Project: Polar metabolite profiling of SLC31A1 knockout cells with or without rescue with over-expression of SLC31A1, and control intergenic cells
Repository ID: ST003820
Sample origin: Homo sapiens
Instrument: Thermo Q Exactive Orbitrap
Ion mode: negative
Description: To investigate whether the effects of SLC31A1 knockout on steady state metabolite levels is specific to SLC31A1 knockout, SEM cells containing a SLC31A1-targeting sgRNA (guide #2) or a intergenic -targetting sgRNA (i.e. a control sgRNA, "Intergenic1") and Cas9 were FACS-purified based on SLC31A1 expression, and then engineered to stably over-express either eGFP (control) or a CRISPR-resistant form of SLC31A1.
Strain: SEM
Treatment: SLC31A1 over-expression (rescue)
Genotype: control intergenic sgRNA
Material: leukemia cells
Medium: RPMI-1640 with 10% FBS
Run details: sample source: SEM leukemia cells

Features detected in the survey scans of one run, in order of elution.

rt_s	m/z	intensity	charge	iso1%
419	291.008	7.2e5	-	-
419	641.944	5.9e5	-	-
419	567.019	5.3e5	-	-
420	193.035	4.3e6	-	-
420	89.024	4.3e6	-	-
420	165.996	4.0e6	-	-
420	141.030	3.5e6	1	5
420	191.019	3.3e6	-	-
420	102.056	3.1e6	-	-
420	87.009	2.6e6	-	-
420	163.025	2.2e6	-	-
420	730.989	2.1e6	-	-
420	120.999	2.1e6	-	-
420	464.916	1.8e6	1	25
420	139.999	1.7e6	-	-
420	173.009	1.6e6	-	-
420	167.004	1.3e6	-	-
420	117.019	1.3e6	-	-
420	133.014	1.1e6	-	-
420	116.035	1.1e6	-	-
420	248.973	1.0e6	-	-
420	125.036	9.3e5	-	-
420	119.035	8.8e5	-	-
420	153.030	8.7e5	-	-
420	378.988	8.3e5	-	-
420	130.014	7.0e5	-	-
420	292.011	7.0e5	-	-
420	168.012	6.5e5	-	-
420	162.041	6.2e5	-	-
420	256.086	6.1e5	-	-
420	142.014	5.8e5	-	-
420	101.024	5.3e5	-	-
420	201.040	5.2e5	-	-
420	74.025	5.1e5	-	-
420	91.249	4.8e5	-	-
421	593.959	2.4e6	1	24
421	230.010	4.7e6	1	12
421	241.020	1.9e6	1	16
421	150.002	1.6e6	-	-
421	197.030	1.0e6	-	-
